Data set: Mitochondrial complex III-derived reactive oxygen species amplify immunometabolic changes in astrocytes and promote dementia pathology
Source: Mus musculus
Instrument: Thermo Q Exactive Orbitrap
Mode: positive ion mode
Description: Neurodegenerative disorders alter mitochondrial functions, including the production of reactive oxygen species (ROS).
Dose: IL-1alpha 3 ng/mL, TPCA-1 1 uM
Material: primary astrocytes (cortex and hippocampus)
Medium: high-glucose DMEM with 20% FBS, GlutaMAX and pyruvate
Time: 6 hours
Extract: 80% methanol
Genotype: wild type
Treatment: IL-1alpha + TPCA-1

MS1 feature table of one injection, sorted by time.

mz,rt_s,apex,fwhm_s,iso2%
528.715,595,3.6e5,6,-
520.248,595,2.8e5,9,-
335.628,595,2.0e5,6,-
602.726,595,2.0e5,8,-
94.045,595,1.6e5,5,-
255.093,595,6.0e4,9,-
748.280,595,5.8e4,9,-
151.096,595,5.7e4,56,-
465.698,596,3.0e5,5,-
474.172,596,2.4e5,7,-
166.097,596,1.7e5,6,-
191.102,596,1.4e5,12,-
149.070,596,4.7e4,8,-
132.090,597,3.9e5,9,-
285.127,597,3.1e5,9,-
98.071,597,2.8e5,11,-
344.133,597,2.8e5,13,-
468.164,597,2.3e5,8,-
163.042,598,1.2e5,9,-
137.071,598,1.1e5,19,-
177.074,598,8.3e4,9,-
598.216,601,4.2e5,6,-
170.032,601,4.1e5,11,-
343.164,601,3.6e5,6,-
168.076,601,3.3e5,20,-
435.148,601,2.9e5,7,-
468.140,601,2.8e5,20,-
322.097,601,2.7e5,19,-
264.142,601,2.5e5,9,-
692.250,601,2.4e5,7,-
287.146,601,2.3e5,5,-
566.217,601,2.2e5,8,-
87.079,601,2.0e5,13,-
486.170,601,2.0e5,4,-
469.664,601,1.9e5,7,-
120.059,601,1.7e5,12,-
339.607,601,1.7e5,5,-
72.055,601,1.5e5,18,-
361.165,601,1.3e5,6,-
648.203,601,1.3e5,9,-
351.158,601,5.7e4,8,-
486.672,601,5.2e4,7,-
386.168,601,4.6e4,11,-
102.091,601,4.2e4,16,-
405.208,602,2.7e5,15,-
518.195,602,1.5e5,6,-
271.584,602,9.5e4,12,-
113.071,602,4.5e4,32,-
111.091,602,3.5e4,7,-
270.585,604,3.5e5,11,-
90.058,604,1.3e5,13,-
120.072,604,1.2e5,13,-
403.137,604,8.7e4,11,-
93.043,604,8.4e4,9,-
281.087,604,5.7e4,9,-
511.235,605,4.1e5,11,-
230.095,605,4.0e5,12,-
125.071,605,3.5e5,455,-
120.071,605,3.2e5,11,35
261.092,605,2.5e5,13,-
156.091,605,2.3e5,14,-
330.122,605,2.2e5,11,-
400.636,605,2.1e5,6,-
156.055,605,2.0e5,13,-
252.077,605,1.8e5,7,-
143.081,605,1.8e5,16,-
341.106,605,1.5e5,7,-
660.252,605,1.4e5,5,-
331.614,605,1.3e5,4,-
97.076,605,1.1e5,9,-
311.145,605,1.1e5,8,-
681.231,605,1.1e5,6,-
331.054,605,8.8e4,8,-
116.143,605,8.8e4,8,-
308.114,605,8.6e4,8,-
272.085,605,8.0e4,9,-
230.078,605,6.2e4,6,-
214.067,607,3.2e5,11,-
202.056,607,2.5e5,18,-
94.052,607,9.7e4,11,-
266.122,607,8.2e4,9,-
247.166,608,3.5e5,75,-
111.055,608,3.3e5,17,-
488.177,608,2.8e5,11,-
318.128,608,2.6e5,17,-
96.044,608,2.5e5,47,-
424.129,608,2.2e5,9,-
139.050,608,2.2e5,9,-
759.322,608,2.1e5,6,-
217.066,608,1.9e5,9,-
91.052,608,1.8e5,8,-
734.567,608,1.8e5,15,-
359.069,608,1.4e5,11,-
530.685,608,1.3e5,8,-
543.175,608,1.2e5,8,-
302.119,608,5.1e4,9,-
218.113,609,4.3e5,12,-
164.091,609,3.8e5,11,-
441.155,609,3.8e5,13,-
177.123,609,3.5e5,17,-
138.066,609,3.3e5,14,-
320.217,609,3.3e5,19,-
170.092,609,3.2e5,21,-
72.081,609,2.9e5,16,-
218.149,609,2.7e5,11,-
199.056,609,2.5e5,16,-
500.111,609,2.0e5,9,-
111.068,609,2.0e5,11,-
112.087,609,1.9e5,15,-
367.065,609,1.9e5,11,-
115.086,609,1.5e5,18,-
366.115,609,1.5e5,9,-
164.067,609,1.4e5,13,-
196.073,609,1.2e5,6,-
365.202,609,1.2e5,6,-
133.105,609,1.2e5,7,-
93.044,609,1.2e5,7,-
462.155,609,9.6e4,9,-
369.060,609,8.7e4,8,-
344.143,609,6.5e4,6,-
128.107,609,6.2e4,27,-
213.141,609,5.4e4,14,-
297.104,609,5.0e4,9,-
662.220,609,4.6e4,6,-
269.039,610,3.6e5,11,-
213.071,610,1.9e5,13,-
179.092,610,1.4e5,15,-
146.081,610,1.4e5,19,-
160.060,610,1.1e5,7,-
235.079,610,1.1e5,14,-
243.082,610,1.1e5,19,-
487.181,610,9.0e4,7,-
152.070,610,8.3e4,13,-
731.604,610,7.1e4,8,-
392.286,610,5.4e4,19,-
389.047,610,4.9e4,14,-
293.084,610,4.7e4,8,-
568.214,610,4.0e4,8,-
272.108,610,3.8e4,7,-
758.217,610,3.4e4,11,-
590.196,611,2.7e5,11,-
272.017,611,2.3e5,19,-
438.218,611,1.0e5,6,-
420.074,611,8.3e4,8,-
262.076,611,7.7e4,18,-
760.583,612,3.2e5,20,-
238.066,612,1.2e5,18,-
609.130,612,1.1e5,4,-
810.597,612,8.6e4,15,-
411.146,612,8.1e4,28,-
349.031,612,7.7e4,7,-
291.021,612,7.1e4,7,-
502.160,612,6.6e4,11,-
345.212,612,4.3e4,6,-
407.075,614,3.7e5,12,-
406.131,614,3.4e5,12,-
344.088,614,2.9e5,14,-
302.134,614,2.1e5,9,-
383.115,614,2.0e5,11,-
389.098,614,1.6e5,7,-
384.082,614,1.2e5,11,-
579.150,614,8.9e4,5,-
321.221,614,8.7e4,5,-
274.012,614,8.0e4,15,-
304.087,614,7.5e4,9,-
281.029,614,6.2e4,8,-
167.055,614,6.2e4,8,-
166.107,614,5.9e4,8,-
179.062,615,3.9e5,16,-
194.032,615,3.7e5,16,-
147.112,615,2.8e5,15,-
467.136,615,2.2e5,7,-
338.992,615,1.7e5,7,-
259.092,615,1.7e5,9,-
307.025,615,1.7e5,9,-
351.068,615,1.6e5,13,-
250.050,615,1.6e5,13,-
367.120,615,1.6e5,8,-
287.065,615,1.5e5,8,-
218.045,615,1.4e5,7,-
321.015,615,1.2e5,7,-
406.079,615,1.2e5,7,-
219.026,615,1.1e5,13,-
298.075,615,1.0e5,6,-
478.139,615,9.2e4,6,-
270.999,615,7.8e4,6,-
782.565,615,7.7e4,14,-
788.613,615,7.6e4,9,-
243.012,615,7.5e4,7,-
453.094,615,7.4e4,5,-
810.131,615,7.4e4,7,-
181.028,615,6.6e4,5,-
216.066,615,6.4e4,7,-
360.073,615,6.3e4,5,-
151.086,615,6.1e4,9,-
184.107,615,5.9e4,8,-
150.112,615,5.2e4,7,-
248.169,615,2.8e4,5,-
241.015,616,4.2e5,8,-
72.081,616,3.8e5,9,-
128.070,616,3.1e5,17,-
282.042,616,2.9e5,8,-
312.059,616,2.7e5,8,-
320.057,616,1.7e5,7,-
240.095,616,1.2e5,8,-
179.037,616,9.2e4,11,-
150.058,616,8.1e4,19,-
160.108,616,8.0e4,6,-
163.071,616,7.8e4,9,-
248.112,616,7.0e4,5,-
112.076,616,6.6e4,19,-
202.107,616,6.3e4,7,-
127.058,616,6.3e4,20,-
186.034,616,5.8e4,9,-
151.096,616,5.8e4,7,-
323.011,616,5.5e4,5,-
248.054,616,4.7e4,7,-
167.089,616,4.3e4,11,-
164.070,616,3.2e4,8,-
350.035,617,3.7e5,7,30
228.097,617,1.3e5,14,-
151.053,617,1.2e5,7,-
278.124,617,1.1e5,8,-
469.077,617,7.6e4,6,-
241.129,617,7.6e4,7,-
246.181,617,7.1e4,6,-
127.086,617,6.9e4,6,-
413.106,617,6.7e4,5,-
813.682,617,6.6e4,14,-
136.075,617,6.2e4,11,-
153.066,617,6.1e4,17,-
230.139,617,6.1e4,11,-
135.055,617,5.2e4,7,-
523.143,617,4.9e4,7,-
167.081,617,4.8e4,18,-
230.186,618,3.4e5,6,-
190.107,618,3.1e5,9,-
262.997,618,2.9e5,7,-
365.105,618,2.7e5,7,-
153.991,618,2.5e5,6,-
154.044,618,2.2e5,18,-
185.032,618,2.1e5,5,-
336.086,618,1.4e5,7,-
144.077,618,1.3e5,7,-
188.004,618,1.2e5,7,-
184.180,618,1.2e5,9,-
266.114,618,9.2e4,6,-
142.086,618,6.9e4,8,-
144.102,618,6.3e4,12,-
732.552,618,5.4e4,8,-
124.076,618,5.3e4,7,-
264.994,618,5.0e4,5,-
126.066,618,3.9e4,12,-
213.098,619,4.1e5,5,-
194.084,619,3.1e5,8,-
192.086,619,3.0e5,9,-
214.049,619,2.9e5,11,-
367.149,619,2.7e5,14,-
182.048,619,2.6e5,7,-
111.026,619,2.5e5,6,-
362.101,619,2.4e5,5,-
366.030,619,2.1e5,6,-
161.128,619,1.5e5,7,-
127.039,619,1.4e5,11,-
215.069,619,1.4e5,6,-
284.122,619,1.3e5,9,-
308.090,619,1.3e5,11,-
111.024,619,1.2e5,7,-
173.023,619,1.2e5,8,-
204.086,619,1.1e5,14,-
132.009,619,1.1e5,6,-
105.110,619,1.1e5,8,-
88.076,619,1.0e5,7,-
90.091,619,1.0e5,7,-
106.086,619,9.6e4,7,-
173.092,619,8.8e4,5,-
98.060,619,8.2e4,8,-
148.097,619,8.0e4,11,-
105.074,619,7.7e4,6,-
159.157,619,7.4e4,17,-
94.012,619,7.3e4,7,-
382.025,619,7.0e4,6,-
129.102,619,6.7e4,8,-
185.092,619,6.3e4,8,-
215.157,619,5.6e4,8,-
330.139,621,1.8e5,8,-
145.049,621,1.8e5,8,-
211.012,621,8.4e4,5,-
298.037,621,8.4e4,6,-
386.145,621,6.9e4,7,-
141.066,621,6.1e4,14,-
120.102,622,8.3e4,8,-
138.068,623,1.3e5,7,-
234.040,623,8.8e4,5,-
141.006,623,7.3e4,5,-
654.071,623,7.1e4,5,-
79.893,623,6.2e4,5,-
94.065,623,5.6e4,9,-
127.050,623,5.3e4,11,-
198.965,623,5.1e4,5,-
79.006,624,3.5e5,24,-
445.053,624,2.4e5,7,-
505.047,624,2.1e5,7,-
723.050,624,2.0e5,6,-
664.056,624,2.0e5,6,-
447.050,624,2.0e5,9,-
79.227,624,1.9e5,18,-
397.044,624,1.8e5,8,-
94.045,624,1.7e5,38,-
452.044,624,1.5e5,12,-
611.051,624,1.4e5,5,-
557.051,624,1.2e5,7,-
337.050,624,1.2e5,8,-
311.548,624,1.1e5,14,-
169.044,624,9.7e4,7,-
443.056,624,9.2e4,5,-
604.062,624,8.1e4,8,-
495.061,625,4.2e5,21,-
662.059,625,4.2e5,21,-
230.044,625,4.1e5,21,-
79.450,625,3.5e5,14,-
656.067,625,3.3e5,9,-
146.980,625,2.1e5,20,-
366.132,625,2.1e5,11,-
418.552,625,1.8e5,5,-
79.672,625,1.8e5,22,-
78.784,625,1.7e5,9,-
154.980,625,1.5e5,29,-
871.076,625,1.5e5,7,-
79.005,625,1.4e5,22,-
79.449,625,1.4e5,9,-
138.055,625,9.8e4,5,-
79.671,625,6.8e4,20,-
78.783,625,6.5e4,21,-
76.076,627,3.1e5,7,-
339.047,627,2.8e5,11,-
874.072,627,2.4e5,8,-
399.023,627,2.0e5,6,-
324.528,627,1.7e5,6,-
75.031,627,1.6e5,4,-
417.554,627,1.6e5,7,-
266.021,627,1.4e5,9,-
419.551,627,1.4e5,14,-
711.567,627,5.0e4,6,-
388.033,628,4.1e5,6,-
556.052,628,4.1e5,9,-
130.040,628,3.6e5,8,-
130.059,628,3.5e5,8,-
785.077,628,3.2e5,8,-
380.111,628,3.1e5,20,-
609.053,628,2.9e5,9,-
585.551,628,2.6e5,5,-
603.063,628,2.5e5,15,-
549.064,628,2.0e5,5,-
341.043,628,1.8e5,12,-
789.070,628,1.7e5,5,-
384.088,628,1.5e5,4,-
420.001,628,1.0e5,12,-
181.037,629,4.2e5,22,-
190.118,629,3.6e5,11,-
112.039,629,3.6e5,7,-
344.041,629,3.6e5,12,-
783.079,629,2.9e5,11,-
787.072,629,2.6e5,9,-
376.050,629,2.4e5,7,-
201.015,629,2.4e5,19,-
74.023,629,1.9e5,12,-
108.011,629,1.8e5,11,-
142.050,629,1.7e5,7,-
273.018,629,1.1e5,14,-
775.070,629,1.0e5,8,-
554.555,629,8.0e4,9,-
398.032,630,4.0e5,11,-
875.069,630,3.0e5,12,-
398.020,630,2.6e5,11,-
872.074,630,2.6e5,21,-
88.063,630,2.0e5,8,-
289.040,630,1.9e5,25,-
253.032,630,1.9e5,11,-
82.065,630,1.5e5,11,-
420.014,630,9.1e4,15,-
389.166,630,8.6e4,11,-
314.032,631,3.5e5,16,-
333.085,631,1.0e5,22,-
606.060,632,3.2e5,18,-
85.052,632,2.8e5,15,-
873.073,632,2.7e5,16,-
85.028,632,2.6e5,13,-
75.031,632,2.6e5,8,-
172.073,632,2.5e5,11,-
232.043,632,2.3e5,15,-
179.074,632,2.2e5,7,-
103.058,632,2.2e5,8,-
713.563,632,2.0e5,8,-
127.019,632,1.6e5,13,-
312.116,632,1.1e5,13,-
715.560,632,1.0e5,12,-
102.078,632,1.0e5,12,-
552.558,632,8.7e4,16,-
185.032,634,3.5e5,8,-
